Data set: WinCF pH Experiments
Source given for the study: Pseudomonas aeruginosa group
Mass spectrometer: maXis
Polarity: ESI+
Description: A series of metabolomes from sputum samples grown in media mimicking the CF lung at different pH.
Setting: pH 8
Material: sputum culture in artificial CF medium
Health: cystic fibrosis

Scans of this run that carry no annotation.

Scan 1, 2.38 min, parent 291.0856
++++ (above 50% of base peak):
136.0623 152.0564
+++ (15-50%):
93.0676
++ (4-15%):
81.0361 91.0516 110.0044 135.0327 137.0620 138.0523 152.0807 153.0552 154.8755 166.0641 175.0692 186.0296 197.1302 199.0606 205.0649 206.0196 206.0596 211.1122 233.0623

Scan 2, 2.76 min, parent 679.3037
++++ (above 50% of base peak):
110.0696 679.3009
+++ (15-50%):
213.0856 229.1519 252.1431 314.1536 320.1684 332.1463 348.1656 349.1672 469.1989 470.1982
++ (4-15%):
145.0521 153.1043 231.1301 286.1458 300.1292 350.1573 398.2074 445.2184 450.9342 493.2347

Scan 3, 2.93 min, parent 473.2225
++++ (above 50% of base peak):
229.1513
+++ (15-50%):
127.0845
++ (4-15%):
84.0464 86.0925 120.0778 129.1033 130.0878 148.0551 152.0532 181.0955 186.0591 217.0834 219.0850 229.1920 274.1059 300.1253 330.1716 339.0509 344.8956 369.1822 414.7107 470.7322

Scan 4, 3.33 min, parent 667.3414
++++ (above 50% of base peak):
230.1145
+++ (15-50%):
231.1108 325.1481 438.2343 504.4240 552.2122
++ (4-15%):
136.0624 145.0592 280.1385 312.1806 343.1782 385.2083 410.2420 447.0925 459.2879 472.9563 482.2570 501.1791 521.1548 535.7358 558.7947 566.9297

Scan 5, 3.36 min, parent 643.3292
++++ (above 50% of base peak):
229.1532
+++ (15-50%):
96.0461 102.0577 172.1174 209.1008 229.2059 230.1544 245.0772 286.1411 298.9626 302.0970 327.0872 364.1429 415.1890 494.2255 507.2672 550.2519 606.2621 643.3243
++ (4-15%):
197.0909 231.7711 456.2044

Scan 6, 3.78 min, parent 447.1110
++++ (above 50% of base peak):
175.0072 193.0179 211.0260 229.0365 329.0717
+++ (15-50%):
129.1049 131.0172 136.9286 152.0085 155.1030 160.9878 193.0433 197.0029 198.1136 210.0937 225.0359 230.0423 237.0452 269.1526 311.0548 312.0649 398.7245

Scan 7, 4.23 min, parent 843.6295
++++ (above 50% of base peak):
843.6379
++ (4-15%):
142.0630 147.0507 175.1032 266.0894 302.1434 361.0958 361.1222 383.6829 449.7485 536.0900 566.3617 621.3117 648.1785 713.5815 723.9949 747.8123 823.3442 832.9085 838.2350 840.6799 841.7723

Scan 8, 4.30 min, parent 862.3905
++++ (above 50% of base peak):
860.8887 862.3892
+++ (15-50%):
168.7903 412.2735 504.7497 591.9482 597.2267 602.2017 651.0307 709.6628 712.9921 762.0231 763.8514 766.9586 815.8267 832.9485 844.3984 858.3997 858.5628 859.3551 859.6285 860.1478

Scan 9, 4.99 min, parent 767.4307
++++ (above 50% of base peak):
437.1891
+++ (15-50%):
153.0598 319.2293 320.7868 353.2290 388.1878 412.2761 438.1858 487.1098 576.0291 592.2237 643.2482 652.2279
++ (4-15%):
120.0780 169.0925 191.1393 372.2862 453.8636 522.5984 594.3104 629.3141 705.2899

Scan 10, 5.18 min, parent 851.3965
++++ (above 50% of base peak):
437.1957 438.1955
+++ (15-50%):
104.1265 186.0919 439.1925 441.1985 604.8929
++ (4-15%):
119.0852 135.0788 187.0721 212.0981 283.0773 308.9643 347.9631 415.2153 417.2257 440.3096 445.2578 584.8895 588.9009 738.9461 796.4075

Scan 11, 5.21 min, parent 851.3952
++++ (above 50% of base peak):
437.1932
+++ (15-50%):
438.1943
++ (4-15%):
100.9782 144.9324 265.2406 281.1442 298.2655 337.2382 350.2248 426.9728 428.8273 436.9832 439.2257 454.1838 483.9742 510.1458 547.3557 572.9994 625.0088 807.9901 809.0056 849.4432

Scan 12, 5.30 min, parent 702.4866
++++ (above 50% of base peak):
288.2906
+++ (15-50%):
289.2920 437.1882
++ (4-15%):
86.0980 138.0683 142.9527 220.8715 258.1116 284.2319 286.2742 289.1830 323.1229 339.2997 345.1723 379.0979 385.9363 420.2097 459.1808 480.6862 514.1487 564.9003 602.2841

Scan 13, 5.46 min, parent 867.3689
++++ (above 50% of base peak):
453.1641
+++ (15-50%):
454.1713
++ (4-15%):
227.0591 260.1564 265.1141 314.2659 415.2128 419.2324 458.0401 458.1380 470.1027 506.8864 526.9151 533.3225 547.4900 558.3056 562.1636 577.9341 604.5402 611.3331 712.8962 863.3334

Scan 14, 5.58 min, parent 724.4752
++++ (above 50% of base peak):
437.1967
+++ (15-50%):
180.0460 259.1350 309.1785 310.2725 354.8305 364.9060 415.1040 424.1722 438.1958 501.2194
++ (4-15%):
167.9805 247.2493 293.1451 396.9803 401.2214 412.2618 415.2012 425.3070 442.1845 524.1544 571.5160

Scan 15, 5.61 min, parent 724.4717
++++ (above 50% of base peak):
437.1927
+++ (15-50%):
438.1993
++ (4-15%):
102.0537 117.0694 130.0598 138.8989 205.0420 239.0787 244.8670 252.2850 264.9914 303.2467 342.1989 371.0919 420.1980 437.1202 437.2590 438.2389 463.2754 608.4570 628.1584 689.7095

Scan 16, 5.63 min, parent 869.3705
++++ (above 50% of base peak):
453.1680
+++ (15-50%):
437.1922 438.1934 454.1708
++ (4-15%):
262.9114 279.1577 371.1749 415.2291 419.2611 439.1900 453.7790 455.1693 456.8202 469.0605 512.1542 569.1181 636.1445 638.8195 650.8785 716.4410 793.3692 836.2275

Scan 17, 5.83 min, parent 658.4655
++++ (above 50% of base peak):
244.2627
+++ (15-50%):
130.0711 245.2645
++ (4-15%):
84.0428 119.0846 175.1216 209.1123 216.8693 245.0847 246.2701 247.1960 256.0751 286.2666 288.2881 291.8768 356.1982 372.3976 437.1949 438.1840 453.1314 457.1601 583.8464

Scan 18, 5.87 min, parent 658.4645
++++ (above 50% of base peak):
244.2635
+++ (15-50%):
245.2663 339.2449
++ (4-15%):
133.0762 197.0182 213.0137 227.0531 245.2340 265.1756 290.0999 312.8333 357.0990 371.1633 381.1948 403.1024 419.2450 437.2017 438.2302 539.2146 565.1037 582.3149 611.8494

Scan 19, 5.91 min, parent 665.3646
++++ (above 50% of base peak):
437.1909
++ (4-15%):
134.1145 142.9361 194.1132 211.1409 212.9819 220.8570 246.2344 254.1448 269.1983 273.1985 285.0270 307.0663 323.1447 339.2524 357.0842 438.1963 439.2047 461.1214 477.8146 509.2480 596.3915

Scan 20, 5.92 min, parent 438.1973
++++ (above 50% of base peak):
438.1971
+++ (15-50%):
96.9072 110.0735 141.0909 142.0488 153.0871 167.0131 183.0026 184.0798 198.9623 209.1181 212.1618 254.0958 259.1956 261.1033 261.9262 266.1640 294.2112 299.2653 319.1764 319.2474 397.2059

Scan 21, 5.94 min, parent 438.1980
++++ (above 50% of base peak):
438.1976
+++ (15-50%):
98.1281 104.0635 123.1161 131.0819 149.1334 165.0664 223.1018 232.0859 264.2443 275.2657 287.2024 288.1700 294.9788 297.2398 299.2595 304.1230 337.2144 354.1678 365.1944 370.1991 405.2846

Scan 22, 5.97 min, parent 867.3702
++++ (above 50% of base peak):
453.1678 454.1688
+++ (15-50%):
437.1901
++ (4-15%):
288.2937 303.1292 303.2233 304.2377 341.0821 417.1599 438.1876 453.1149 453.6651 455.1743 466.0779 486.3211 503.9689 563.2395 571.0693 603.5248 605.5474 696.8539 768.4077

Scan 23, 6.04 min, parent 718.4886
++++ (above 50% of base peak):
304.2840
+++ (15-50%):
305.2862 437.1926
++ (4-15%):
119.0840 184.0717 207.9584 283.2835 300.2840 330.0165 343.1371 417.1839 438.1952 587.8688 599.3613
+ (below 4%):
184.1391 251.9946 259.1220 265.2502 282.7763 306.2844 388.8358 454.1646

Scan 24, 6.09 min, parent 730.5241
++++ (above 50% of base peak):
316.3206
+++ (15-50%):
317.3226 318.3044 437.1906
++ (4-15%):
155.1054 209.1237 254.1764 259.0899 314.3047 316.0551 316.3843 319.2685 334.9348 398.0658 415.8896 433.1600 438.1924 439.1976 562.9228 570.2472 583.9279 632.0099

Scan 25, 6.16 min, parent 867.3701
++++ (above 50% of base peak):
453.1685
+++ (15-50%):
454.1719
++ (4-15%):
455.1700
+ (below 4%):
313.2784 314.2777 454.2920 456.1652

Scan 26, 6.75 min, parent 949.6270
++++ (above 50% of base peak):
496.3374
+++ (15-50%):
497.3423 498.2542
++ (4-15%):
104.1263 184.0761 301.1420 321.1642 337.2341 433.2345 440.3173 476.2745 478.3352 497.4386 498.3442 499.2595 499.3112 518.3162 519.3170 946.7994
+ (below 4%):
185.0707 272.0757 272.3250

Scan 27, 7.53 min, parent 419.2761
++++ (above 50% of base peak):
419.2784
++ (4-15%):
91.0553 103.0581 107.0822 112.0477 118.0833 135.0808 142.0582 150.0231 175.1215 177.9979 184.0729 203.0740 214.8424 225.1342 254.0180 273.1490 293.1330 301.2456 316.1894 334.1495 417.1918

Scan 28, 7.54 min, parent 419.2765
++++ (above 50% of base peak):
419.2758
++ (4-15%):
95.0861 99.1329 107.0904 116.0778 121.0646 123.0455 133.0632 142.0566 159.0215 184.0698 216.1527 217.0947 293.1403 294.1497 317.2047 323.2627 330.3126 336.7198 343.3138 373.2227 406.1611

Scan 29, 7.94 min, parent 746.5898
++++ (above 50% of base peak):
184.0741
+++ (15-50%):
605.5511 606.5514
++ (4-15%):
95.0861 131.0728 133.0868 147.0868 161.0281 185.0770 186.0781 204.0846 282.8697 311.2498 338.3522 373.2265 408.2793 419.2488 445.2922 603.5395 604.5406 607.5541 746.5952

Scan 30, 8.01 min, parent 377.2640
++++ (above 50% of base peak):
107.0863 108.0893 118.0889 125.0046 134.0733 147.0844 148.0866 160.0686 164.1101 182.0851 189.1385 194.0830 203.0684 242.1806 275.0645 278.1789 279.1810 301.0560 318.3174 329.2547 337.3622 359.3423

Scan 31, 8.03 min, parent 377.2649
++++ (above 50% of base peak):
199.1445
+++ (15-50%):
83.0471 97.0618 100.0554 107.0843 121.0668 129.0416 132.0007 151.1160 160.0862 165.0945 182.0813 183.0913 186.1026 197.0965 209.1065 264.2734 279.1909 287.2664 331.2635 359.3488 375.3263

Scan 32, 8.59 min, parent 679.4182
++++ (above 50% of base peak):
184.0733 679.4183
+++ (15-50%):
321.2383
++ (4-15%):
75.9280 101.0721 141.0744 201.0426 227.2121 268.1278 301.1872 305.2404 308.0704 324.1844 335.7542 349.1915 349.2753 376.2360 376.3439 412.0841 421.2500 472.2390 660.4224

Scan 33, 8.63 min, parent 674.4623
++++ (above 50% of base peak):
267.1227 323.1851 527.2959
+++ (15-50%):
184.0732 259.1723 268.1276 285.1395 324.1879 415.1735 433.1846 471.2396 472.2359 489.2501
++ (4-15%):
163.1100 219.1769 375.2891 377.2960 379.2475 416.1940 490.2541 545.3097 583.3630

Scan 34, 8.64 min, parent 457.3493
++++ (above 50% of base peak):
457.3497
++ (4-15%):
88.0756 101.0693 120.0868 125.1292 128.0635 135.1204 149.1311 165.1687 173.1334 181.0690 194.1301 197.1049 230.1369 247.1492 294.2181 301.1355 368.1711 376.1318 384.2283 454.5001 455.4990

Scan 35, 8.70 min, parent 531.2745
++++ (above 50% of base peak):
119.0844
+++ (15-50%):
93.0695 103.0562 104.0636 133.0675
++ (4-15%):
107.0843 118.0825 120.0881 135.0775 153.0428 153.0945 184.0826 235.2065 263.1230 264.2994 267.1834 268.3022 335.2299 357.2083 452.3746 528.5642 529.3963

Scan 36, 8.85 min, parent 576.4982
++++ (above 50% of base peak):
298.3089 576.4990
+++ (15-50%):
219.1767 299.3151
++ (4-15%):
86.0945 90.0661 98.0750 115.0415 116.0694 158.0456 203.0856 220.1756 221.1686 228.2291 249.1283 277.2317 281.1343 309.2295 323.2343 331.1734 363.2810 475.3198

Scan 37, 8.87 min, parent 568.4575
++++ (above 50% of base peak):
298.3100 568.4532
+++ (15-50%):
297.1711 299.3149 384.3633
++ (4-15%):
106.0931 115.0948 136.0602 137.1382 155.0239 163.0729 169.1237 207.1443 242.1730 251.1647 291.2321 339.2050 352.2328 363.1765 425.1429 550.4901 551.4662

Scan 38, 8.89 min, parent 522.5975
++++ (above 50% of base peak):
522.5981
++ (4-15%):
101.0702 109.0973 117.0717 121.0604 123.1162 152.0952 166.0513 167.1212 168.1378 203.8484 209.1097 211.0863 227.1913 277.2252 298.3146 328.3075 344.9737 353.3046 381.3228 383.3484 431.3671

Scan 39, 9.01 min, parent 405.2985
++++ (above 50% of base peak):
77.0406 98.9856 182.0814 184.0701 264.2732 403.3181
+++ (15-50%):
86.0999 87.1007 93.0675 94.9176 109.1034 125.0758 137.1357 146.1049 182.1055 210.1254 263.1371 265.2729 294.2589 362.2790 389.2357 405.3036

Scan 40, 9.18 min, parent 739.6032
++++ (above 50% of base peak):
184.0722 381.2964
+++ (15-50%):
382.3029
++ (4-15%):
89.1044 99.0655 164.1021 165.1581 179.0016 185.0749 203.0455 211.0626 227.1368 280.2511 377.3023 377.3311 378.3014 379.2022 379.2806 379.9807 383.3475 391.3361 418.2681

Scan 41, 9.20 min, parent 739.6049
++++ (above 50% of base peak):
381.2982
+++ (15-50%):
184.0763 382.3007
++ (4-15%):
89.0614 127.0800 128.0297 133.0877 157.0798 162.9585 164.0158 167.1081 185.0765 204.0894 264.2626 301.1663 337.2721 381.2297 397.2333 602.5837 617.4873 723.6791 735.5757

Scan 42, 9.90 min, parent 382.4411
++++ (above 50% of base peak):
382.4406
+++ (15-50%):
85.0498 96.0869 114.0924 182.1053 252.2783 296.3251 334.2691 350.3358
++ (4-15%):
81.0699 117.0692 119.0867 121.1007 161.0936 167.1388 177.1686 180.1417 186.2299 215.2591 229.1515 325.3169 369.1819

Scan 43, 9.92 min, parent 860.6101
++++ (above 50% of base peak):
184.0734 262.2528 518.4941
+++ (15-50%):
185.0777 263.2559 264.2700 280.2640 495.2975 500.4833 501.4920 502.4928 519.4934 520.5016 601.5155 603.5362 659.6428 842.6051 843.5923
++ (4-15%):
262.2939 292.2974 602.5070 676.6414

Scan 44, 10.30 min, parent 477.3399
++++ (above 50% of base peak):
133.0854 155.0126 419.2968 462.4326 475.3247
+++ (15-50%):
81.0700 95.0842 107.0883 107.1130 109.1283 147.1157 149.1358 160.0836 183.0830 187.1453 204.1121 254.2822 339.2889 354.2013 419.3913 475.3698 475.4357

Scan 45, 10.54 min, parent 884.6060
++++ (above 50% of base peak):
884.6057
++ (4-15%):
184.0709 305.9802
+ (below 4%):
124.0861 133.0846 136.0600 174.1469 220.2074 229.1034 311.3093 319.2009 325.0912 365.1257 459.5004 482.5228 571.5816 596.4542 607.4810 863.5845 869.7289 881.8177 881.9355

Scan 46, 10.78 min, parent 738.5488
++++ (above 50% of base peak):
184.0724 738.5504
++ (4-15%):
103.1247 124.9957 165.1148 168.0936 185.0829 186.0726 228.1176 311.2672 321.2390 321.3281 338.2752 411.3615 434.3231 437.2319 466.5322 565.8456 576.5967 596.5172 734.5590 736.5671

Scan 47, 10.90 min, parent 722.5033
++++ (above 50% of base peak):
184.0752
+++ (15-50%):
185.0780 264.2673 265.2746 286.3068 495.2707 496.2625 551.3220 552.3304 579.5223 607.3936 608.3965 663.4464 685.4369 720.5834
++ (4-15%):
125.0025 145.0982 176.9465 266.2739 319.7729 520.5015 686.4349

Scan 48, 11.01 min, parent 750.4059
++++ (above 50% of base peak):
709.3770
+++ (15-50%):
184.0732 710.3818 711.3777 712.3839
++ (4-15%):
109.1032 150.0790 185.0798 208.1300 340.2924 361.2850 421.2694 487.3506 499.1864 605.5491 606.5461 607.5496 708.6899 710.5262 713.3760 747.8489 748.6279

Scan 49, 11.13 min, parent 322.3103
++++ (above 50% of base peak):
322.3111
++ (4-15%):
96.0442 97.0551 107.0905 109.0723 110.0579 117.0694 123.1161 135.1134 142.9814 149.1286 150.1255 152.1113 194.1578 222.1854 228.1329 232.1011 235.0875 264.1025 276.2098 303.2086 309.2158

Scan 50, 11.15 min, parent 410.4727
++++ (above 50% of base peak):
410.4720
+++ (15-50%):
86.0994 99.0815 101.0711 115.1204 136.0927 137.1381 186.2193 193.0929 214.2511 238.1268 295.1154
++ (4-15%):
93.0675 109.1055 115.0756 132.1126 137.0613 249.1783 269.1755 281.0641 324.1711 338.3415

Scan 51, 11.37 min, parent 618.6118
++++ (above 50% of base peak):
89.0615 101.0741 106.0645 113.1286 125.0781 147.1376 165.1177 181.1012 217.0542 222.2241 227.1733 244.9605 264.2708 282.2754 292.2372 351.2563 356.2436 452.2988 543.4056 579.4318 615.5555 616.5847

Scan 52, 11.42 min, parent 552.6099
++++ (above 50% of base peak):
550.6275
+++ (15-50%):
55.8956 111.1142 121.0997 143.1336 198.2200 211.1467 212.2341 223.2088 254.2814 264.2663 268.3019 282.3138 298.3170 458.3911 464.5180 465.5243 492.5550 493.5519 494.5677 506.3634 520.6467

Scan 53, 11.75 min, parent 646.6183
++++ (above 50% of base peak):
264.2679
+++ (15-50%):
221.1496 252.2691 282.2809 292.3016 646.6194
++ (4-15%):
126.0604 133.0947 165.0895 174.0894 213.1096 267.1411 268.3055 277.2118 351.3567 424.3973 532.3183 537.5825 629.6241 632.6461 644.3783 644.5992

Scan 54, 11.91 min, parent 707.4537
++++ (above 50% of base peak):
101.0704
+++ (15-50%):
89.0538 97.0773 100.0195 103.0782 141.1662 168.0935 172.0754 189.0343 203.0455 205.1583 207.2106 212.2135 258.2935 351.2538 427.2349 501.3032 511.5825 563.5367 565.5535 606.5634 705.4688

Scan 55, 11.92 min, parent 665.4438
++++ (above 50% of base peak):
264.2690
+++ (15-50%):
247.2019 252.2691 253.2731 265.2727 495.2620 551.3223 608.3884 629.3694 663.4615
++ (4-15%):
97.1067 109.0991 243.0999 286.3167 292.2993 329.2365 338.3560 552.3427 628.6018 646.6221 662.6085 663.6260

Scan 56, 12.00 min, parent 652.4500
++++ (above 50% of base peak):
264.2691
+++ (15-50%):
252.2712 265.2735 282.2773 283.2791 495.2652 551.3313
++ (4-15%):
94.0712 239.0478 268.3029 368.3904 439.2040 496.2668 506.0229 520.8323 552.3284 607.3860 608.3990 617.5159 631.5986 632.6389 649.6012

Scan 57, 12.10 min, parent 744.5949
++++ (above 50% of base peak):
184.0747 264.2663 605.5513
+++ (15-50%):
133.1059 265.2735 534.5236 546.5234 547.5201 564.5322 599.4997 606.5519
++ (4-15%):
81.0681 111.0826 185.0939 217.1648 280.2778 285.2146 433.3748 469.3614 535.5305 545.8537 600.5153

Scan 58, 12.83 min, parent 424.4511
++++ (above 50% of base peak):
424.4511
+++ (15-50%):
88.0753 200.2013 228.2285 256.2644
++ (4-15%):
101.0681 102.0931 111.0429 116.1078 124.0818 137.1333 147.0917 169.0668 182.1270 184.0761 207.1508 226.1167 229.2396 235.1729 264.0376 367.2905 382.4030

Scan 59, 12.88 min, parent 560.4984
++++ (above 50% of base peak):
560.4994
+++ (15-50%):
109.1073 137.0447 543.5338 558.5039 558.5618
++ (4-15%):
122.0704 255.1245 267.2705 270.2686 302.1498 306.0460 360.2042 366.3266 367.3164 434.0369 497.1322 513.3597 515.4832 544.6373 546.3040 557.5762

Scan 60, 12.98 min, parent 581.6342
++++ (above 50% of base peak):
264.2701
+++ (15-50%):
100.0792 254.2830 256.2690 265.2677 282.2766 311.2957 411.2406 520.5082 536.5806 537.5822 538.5771
++ (4-15%):
101.0719 137.0914 163.0929 253.2733 282.3068 299.2787 492.5572 494.3134 536.6258 579.3489

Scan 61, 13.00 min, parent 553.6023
++++ (above 50% of base peak):
508.5453
+++ (15-50%):
254.2870 282.3182 464.5229 509.5440 510.5446 550.6230 551.6297
++ (4-15%):
99.0774 168.1348 226.2493 231.1418 237.2041 264.2616 297.2668 305.1774 365.1446 462.0262 489.4507 493.5508 508.7855 515.5648

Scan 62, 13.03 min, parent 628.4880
++++ (above 50% of base peak):
508.5430 560.4993
+++ (15-50%):
125.0760 143.1143 284.2721 369.3424 413.2181 431.3661 509.5469 510.5474 560.4546 561.5057 625.5347
++ (4-15%):
56.0100 95.0821 116.0777 161.0684 284.3224 333.1798 464.5206 482.5358 562.5089

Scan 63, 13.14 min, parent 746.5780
++++ (above 50% of base peak):
184.0737 605.5473
+++ (15-50%):
185.0797 606.5532 607.5615
++ (4-15%):
97.0980 111.1163 155.0510 185.1169 201.2314 207.1263 213.1120 247.1992 265.2490 266.2905 308.2949 320.1963 335.2224 341.3169 364.2605 562.4752 608.5697

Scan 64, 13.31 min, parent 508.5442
++++ (above 50% of base peak):
508.5446
+++ (15-50%):
282.3139
++ (4-15%):
136.1180 148.0865 173.9764 255.0264 256.2652 257.2700 264.2668 267.1343 268.3019 280.0883 283.3245 294.1087 300.0874 320.1463 325.2059 346.3145 421.0945 472.8305 489.2662 493.5405
